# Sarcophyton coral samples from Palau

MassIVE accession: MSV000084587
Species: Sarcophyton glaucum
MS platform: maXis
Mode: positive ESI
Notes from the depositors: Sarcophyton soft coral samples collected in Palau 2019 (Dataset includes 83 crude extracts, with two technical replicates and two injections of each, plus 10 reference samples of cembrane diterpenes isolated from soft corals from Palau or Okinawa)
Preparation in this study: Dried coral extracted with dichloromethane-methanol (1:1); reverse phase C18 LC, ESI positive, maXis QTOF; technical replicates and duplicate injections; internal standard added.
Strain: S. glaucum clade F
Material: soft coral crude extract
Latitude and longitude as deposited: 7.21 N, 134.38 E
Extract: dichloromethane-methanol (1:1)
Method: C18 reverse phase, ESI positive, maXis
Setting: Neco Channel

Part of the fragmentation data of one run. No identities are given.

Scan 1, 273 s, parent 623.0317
269.9234;4 289.9299;6 331.9443;8 351.9507;6
353.9474;4 393.9642;17 413.9709;11 415.9664;12
455.9824;13 457.9776;4 475.9878;17 477.9846;32
478.9795;5 540.0034;81 541.0056;8 558.0145;28
559.0140;4 623.0315;100

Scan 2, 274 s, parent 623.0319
289.9306;4 331.9445;9 351.9517;6 393.9638;15
413.9699;10 415.9664;10 455.9825;16 457.9785;5
475.9904;16 477.9848;30 540.0031;73 541.0060;8
558.0159;26 623.0314;100

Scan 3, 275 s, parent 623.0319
289.9305;5 331.9446;9 351.9504;5 393.9645;15
413.9734;10 415.9669;10 455.9819;15 457.9802;4
475.9893;17 477.9850;28 478.9829;4 540.0037;80
541.0057;9 558.0145;24 623.0318;100

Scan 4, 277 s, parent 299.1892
81.0401;23 91.0254;22 93.0421;38 97.0013;35
105.0431;100 107.0586;45 117.0437;28 119.0611;91
121.0770;32 131.0616;63 133.0776;49 135.0937;33
143.0631;70 145.0781;79 147.0573;25 147.0946;93
155.0646;31 156.0713;29 157.0800;53 159.0958;91
161.0763;34 161.1110;32 169.0814;38 171.0973;48
173.0769;28 173.1139;47 175.0915;23 183.0968;41
185.1141;38 187.1284;26 197.1136;50 199.1314;25
203.1622;25 211.1313;31 271.1917;32 299.1907;42

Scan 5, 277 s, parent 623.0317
289.9310;6 331.9437;8 351.9529;6 393.9631;18
413.9741;10 415.9669;10 455.9836;15 475.9882;19
477.9863;32 478.9845;4 540.0046;86 541.0056;10
558.0162;29 623.0322;100

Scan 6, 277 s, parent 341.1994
93.0431;6 99.0174;6 105.0456;5 109.0439;5
111.0167;7 119.0618;12 131.0630;4 132.0674;4
133.0772;8 135.0576;5 135.0987;4 137.0361;19
144.0692;4 145.0791;7 147.0620;7 147.0978;7
152.0583;4 155.0646;7 157.0796;10 159.0647;4
159.0967;8 169.0809;8 171.0952;6 177.1086;7
179.0835;4 179.1239;5 181.0892;6 183.1003;7
189.1100;5 195.1021;4 197.1175;5 225.0644;5
259.1888;7 285.2072;6 339.1821;33 341.1982;100

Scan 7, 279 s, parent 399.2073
98.9476;3 105.0433;3 107.0594;2 119.0603;3
121.0764;2 131.0618;2 133.0769;3 145.0784;2
147.0955;2 157.0783;2 339.1836;52 340.1884;9
341.1939;2 355.1502;3 356.1520;2 373.1570;3
374.1624;2 391.1729;3 392.1747;2 397.1850;2
399.2073;100

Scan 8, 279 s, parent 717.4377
299.1897;8 339.1839;18 340.1867;4 341.1998;100
342.2022;23 343.2146;37 344.2207;8 345.2304;6
355.1795;59 356.1824;12 387.2436;19 388.2449;4
397.1912;11 399.2073;62 400.2106;12 401.2225;3

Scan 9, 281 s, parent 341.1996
95.0588;1 105.0441;2 106.0470;1 107.0591;1
109.0377;1 121.0780;1 131.0612;2 132.0643;1
133.0767;1 136.0962;1 137.0725;1 141.0011;1
142.0525;1 143.0635;1 145.0796;1 147.0964;2
148.1029;1 155.0648;1 157.0809;2 159.0570;1
159.0957;2 161.0720;1 165.0707;1 175.0883;1
181.0361;1 181.0839;1 185.1144;1 187.1308;1
189.1420;1 199.0435;1 199.0862;1 283.1950;1
314.1797;1 323.1838;1 339.1824;2 341.1996;100

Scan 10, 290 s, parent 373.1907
91.0260;7 105.0466;5 109.0750;8 119.0602;5
121.0742;5 131.0632;9 133.0791;14 135.0939;7
143.0619;6 145.0779;10 147.0952;10 149.0752;6
150.9862;5 157.0808;9 161.0757;5 161.1111;5
163.0560;8 163.0921;5 169.0832;8 171.0992;5
175.0920;11 177.0728;4 182.0930;7 185.1142;6
189.0761;5 197.1136;10 199.0926;8 201.1460;6
213.1134;5 237.1484;4 243.9273;5 273.1688;4
355.1757;7 371.1748;5 371.2125;30 373.1889;100

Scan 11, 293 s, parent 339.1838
81.0400;23 91.0265;19 93.0408;27 95.0575;26
105.0431;26 115.0296;13 117.0452;25 119.0576;14
121.0399;28 121.0747;19 130.0550;11 131.0617;12
133.0426;16 133.0782;14 135.0539;19 142.0573;10
143.0628;16 144.0662;13 145.0778;16 147.0580;13
157.0786;17 159.0585;10 161.0784;12 171.0966;19
175.1310;13 180.1239;10 183.1014;11 187.1291;16
190.0781;11 201.1031;10 201.1479;22 226.9265;11
319.2206;16 337.1683;21 337.2249;24 339.1840;100

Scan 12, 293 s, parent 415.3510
107.0589;40 109.0754;37 119.0597;28 121.0407;39
123.0911;37 131.0615;33 133.0421;34 133.0774;35
143.0626;40 145.0789;68 149.1093;24 157.0803;44
159.0948;100 171.0963;30 175.0913;21 180.1266;32
183.0984;41 185.1133;81 186.1182;23 187.1279;25
197.1145;21 199.1298;22 203.1265;42 211.1319;96
225.1475;35 229.1406;47 239.1657;55 253.1803;50
353.1651;61 355.1794;85 356.1852;30 379.3298;78
380.3281;21 397.3412;86 413.1894;74 415.3528;32

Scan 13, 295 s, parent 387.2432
93.0417;6 95.0583;12 97.0372;6 105.0438;8
109.0745;6 117.0425;4 119.0610;4 121.0770;11
123.0930;10 131.0627;4 133.0769;5 143.0597;6
145.0778;10 147.0936;9 149.0741;4 157.0771;5
159.0946;8 161.1065;4 163.9578;4 167.0117;4
169.0790;5 171.0950;5 173.1115;7 185.1117;5
189.1427;4 251.0458;4 285.1741;5 325.2032;21
326.2046;6 327.2213;37 357.1792;4 359.1830;8
371.1733;7 385.1928;5 385.2285;35 387.2433;100

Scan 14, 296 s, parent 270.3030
102.1004;3 105.0438;3 107.0590;2 119.0599;2
121.0755;2 131.0610;2 133.0748;1 143.0627;2
144.0724;1 145.0809;4 147.0959;1 148.9904;1
157.0794;3 159.0939;4 169.0794;1 171.0965;2
173.1111;2 177.1443;1 184.1873;4 185.1135;1
186.2034;35 187.2080;4 201.1460;1 213.1453;1
270.3025;100

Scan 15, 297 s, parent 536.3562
104.0805;75 105.0845;2 111.0521;2 121.0746;2
131.0594;3 132.0786;28 133.0780;3 178.0891;14
224.0209;3 252.1263;3 305.2009;3 327.0661;2
347.2526;5 350.3006;6 351.2939;3 359.1827;2
383.1634;4 536.3551;100

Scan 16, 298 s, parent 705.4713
339.1838;5 341.1996;100 342.2029;23 343.2088;4
345.2305;6 387.2435;49 388.2472;11

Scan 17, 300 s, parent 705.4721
339.1826;9 341.1993;100 342.2027;22 343.2139;6
345.2301;4 387.2433;52 388.2467;14

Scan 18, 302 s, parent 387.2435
84.9315;8 93.0418;4 95.0583;9 105.0426;6
107.0597;4 109.0756;6 119.0593;3 121.0770;3
123.0928;3 131.0610;3 133.0778;6 135.0933;4
145.0786;5 146.0815;2 147.0962;7 149.1105;4
157.0777;5 159.0965;6 161.1139;3 171.0978;5
173.1130;3 187.1292;3 199.1282;3 213.1455;3
219.0472;7 325.1740;6 325.2020;7 327.2183;15
328.2246;3 341.1698;3 343.1856;13 344.1880;3
371.1813;68 372.1852;11 385.2241;14 387.2425;100

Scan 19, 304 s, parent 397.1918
105.0446;1 131.0628;1 143.0634;1 145.0804;1
161.0761;2 293.1772;1 327.2191;3 337.1685;39
338.1692;7 339.1826;5 341.2002;2 397.1913;100

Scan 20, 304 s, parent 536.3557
86.0680;5 104.0802;64 105.0855;3 132.0790;27
133.0825;3 252.1313;3 302.1321;3 305.2012;2
347.2488;2 348.2491;2 350.3053;2 536.3561;100

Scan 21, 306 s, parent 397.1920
119.0617;5 129.0465;4 133.0794;7 145.0784;7
149.0753;7 157.0789;7 159.0974;8 163.0943;6
171.1009;5 173.0722;6 184.1570;5 185.1116;6
189.0769;6 197.1139;6 199.1310;7 205.1055;5
210.1656;5 213.1077;4 221.1033;4 230.0961;4
254.1799;5 269.1368;5 281.2115;4 337.1680;39
338.1741;9 339.1826;30 340.1823;10 341.1938;7
360.2614;4 361.0985;4 395.2202;8 397.1908;100

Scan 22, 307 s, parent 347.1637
95.0589;13 105.0428;18 107.0591;15 119.0609;14
121.0775;13 123.0928;15 130.9776;20 133.0772;27
135.0938;11 145.0784;10 147.0094;30 147.0944;23
148.9913;11 151.0909;16 156.0145;100 157.0797;9
158.9762;13 159.0955;23 161.1112;12 165.0209;11
171.0969;10 173.1117;16 175.1305;12 189.1453;10
201.1482;10 217.0228;11 228.0407;27 237.0469;20
261.0166;10 271.2304;21 275.1389;15 293.0435;33
311.0516;27 331.2036;15 345.2311;66 347.1626;45

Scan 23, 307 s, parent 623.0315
331.9431;9 351.9514;7 393.9642;16 395.9583;4
413.9713;9 415.9670;10 455.9829;14 457.9814;4
475.9896;16 477.9861;30 540.0043;77 541.0059;9
558.0144;28 623.0329;100

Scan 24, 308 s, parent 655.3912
95.0579;4 109.0754;6 123.0905;3 125.1075;3
145.0297;3 163.0382;4 239.2224;53 240.2259;9
257.2334;5 291.1835;6 292.1880;4 313.2634;100
314.2668;23 327.2195;3 331.2731;13 337.1688;11
338.1733;3 339.1862;16 340.1876;3 341.2006;32
347.1617;4 347.6604;4

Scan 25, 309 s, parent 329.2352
74.0297;23 81.0404;35 91.0263;15 93.0421;42
95.0575;34 105.0435;51 107.0590;52 109.0754;37
110.0706;33 119.0611;57 121.0764;47 123.0924;37
131.0625;23 133.0776;41 135.0937;46 145.0787;41
147.0947;75 149.1098;36 150.1066;25 159.0956;47
161.1114;28 163.1270;16 164.1228;84 173.1130;31
175.1281;22 187.1290;26 189.1453;19 201.1465;30
206.1367;34 215.1629;34 264.2545;15 271.2300;32
282.2670;48 288.2566;100 289.2601;25 329.2348;16

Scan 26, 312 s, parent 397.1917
109.0757;1 135.0938;1 293.1805;1 337.1679;25
338.1727;5 339.1839;5 355.1786;1 397.1916;100

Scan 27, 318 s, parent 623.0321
289.9317;5 331.9436;9 333.9412;4 351.9523;6
393.9639;17 395.9632;4 413.9706;12 415.9656;10
455.9842;16 457.9769;4 475.9902;17 477.9853;32
540.0037;85 541.0059;9 558.0148;27 623.0316;100

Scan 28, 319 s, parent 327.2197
79.0242;5 81.0417;7 84.9340;4 93.0429;15
95.0601;4 105.0429;6 107.0592;13 119.0591;7
121.0788;9 123.0908;4 131.0620;7 133.0774;10
135.0926;9 138.1079;4 143.0632;11 147.0950;11
149.1121;7 150.1104;5 157.0794;7 159.0925;11
160.1006;4 161.1115;8 163.1267;4 164.1225;9
171.0981;5 173.1112;12 175.1258;7 185.1172;6
191.0958;7 199.1297;5 201.1482;5 206.1325;4
215.1617;6 288.2573;10 325.2024;8 327.2195;100

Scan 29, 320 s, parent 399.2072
337.1682;4 338.1735;1 339.1843;26 340.1875;4
341.1939;1 397.1920;13 399.2073;100

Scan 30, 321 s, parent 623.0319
289.9325;4 331.9442;9 351.9518;6 373.9571;4
393.9641;19 413.9686;10 415.9662;11 455.9827;13
457.9807;4 475.9895;17 477.9854;30 540.0037;84
541.0078;10 558.0165;27 623.0320;100

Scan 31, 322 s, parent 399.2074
339.1840;24 340.1868;5 341.1913;1 373.1593;1
397.1905;1 399.2073;100

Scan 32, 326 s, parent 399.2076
107.0574;1 109.0754;1 119.0602;2 143.0639;1
145.0801;2 155.0640;1 157.0788;2 171.0967;1
173.1142;1 181.0790;1 183.0983;1 197.1151;1
209.1148;1 309.1404;1 337.1676;4 338.1769;1
339.1831;26 340.1886;4 341.1974;2 343.2146;1
355.1379;1 397.1957;2 399.2074;100

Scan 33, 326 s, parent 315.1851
91.0258;35 93.0422;39 95.0586;36 105.0435;96
107.0596;62 117.0444;53 119.0610;87 121.0400;44
121.0769;45 129.0458;39 131.0617;83 133.0780;100
135.0566;43 135.0937;51 143.0636;50 145.0789;71
147.0586;42 147.0949;72 155.0648;38 157.0796;69
159.0962;86 161.0751;39 161.1115;37 169.0802;50
171.0972;69 173.0762;41 173.1126;52 181.0827;40
183.0969;62 185.1135;45 187.0934;34 195.0981;41
197.1151;45 201.1098;42 209.1155;35 213.1117;45

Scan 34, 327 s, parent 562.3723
86.0667;2 104.0803;61 105.0843;2 132.0786;19
133.0834;2 562.3717;100

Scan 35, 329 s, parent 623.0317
269.9229;4 331.9450;7 351.9510;6 393.9641;15
413.9710;10 415.9665;10 455.9839;14 457.9781;5
475.9903;15 477.9856;28 540.0035;77 541.0043;10
558.0156;25 623.0319;100

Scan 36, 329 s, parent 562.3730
104.0803;81 105.0842;3 132.0783;28 133.0801;3
178.0872;5 562.3716;100

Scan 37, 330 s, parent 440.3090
75.0124;18 95.0257;8 98.9561;48 123.0922;8
133.0769;9 136.0495;16 142.0041;15 147.0952;11
150.0671;9 154.9877;12 159.0957;11 173.0024;19
197.1155;8 206.1340;12 209.1163;8 220.1487;11
266.2708;27 299.2784;17 321.1731;20 323.1893;8
374.2971;75 375.1733;12 375.3023;15 376.3100;60
377.3165;27 378.3166;8 381.1961;100 382.1997;17
383.2095;15 393.1885;9 397.2674;11 399.2029;13
423.2763;9 425.2856;14 438.2972;45 440.3124;73

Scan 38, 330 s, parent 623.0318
289.9318;4 331.9451;9 351.9532;6 393.9636;15
413.9714;10 415.9667;12 455.9829;18 457.9799;4
475.9900;15 477.9863;30 540.0049;87 541.0046;9
558.0151;27 623.0325;100

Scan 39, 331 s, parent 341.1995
81.0395;5 91.0270;5 107.0594;9 109.0385;4
112.0876;7 121.0770;20 140.0870;13 143.0648;6
145.0777;8 147.0948;4 149.0734;4 157.0793;8
169.0761;3 175.1311;4 181.9739;4 183.0998;4
197.1180;6 199.9807;4 202.0298;4 225.1456;4
296.2836;8 300.2172;4 323.1920;9 326.2385;6
339.1821;16 341.1998;100

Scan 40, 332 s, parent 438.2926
84.0516;3 154.9888;5 266.2713;100 267.2749;19
284.2830;24 285.2865;5 364.2520;5 381.1960;3
420.2810;5 438.2933;8
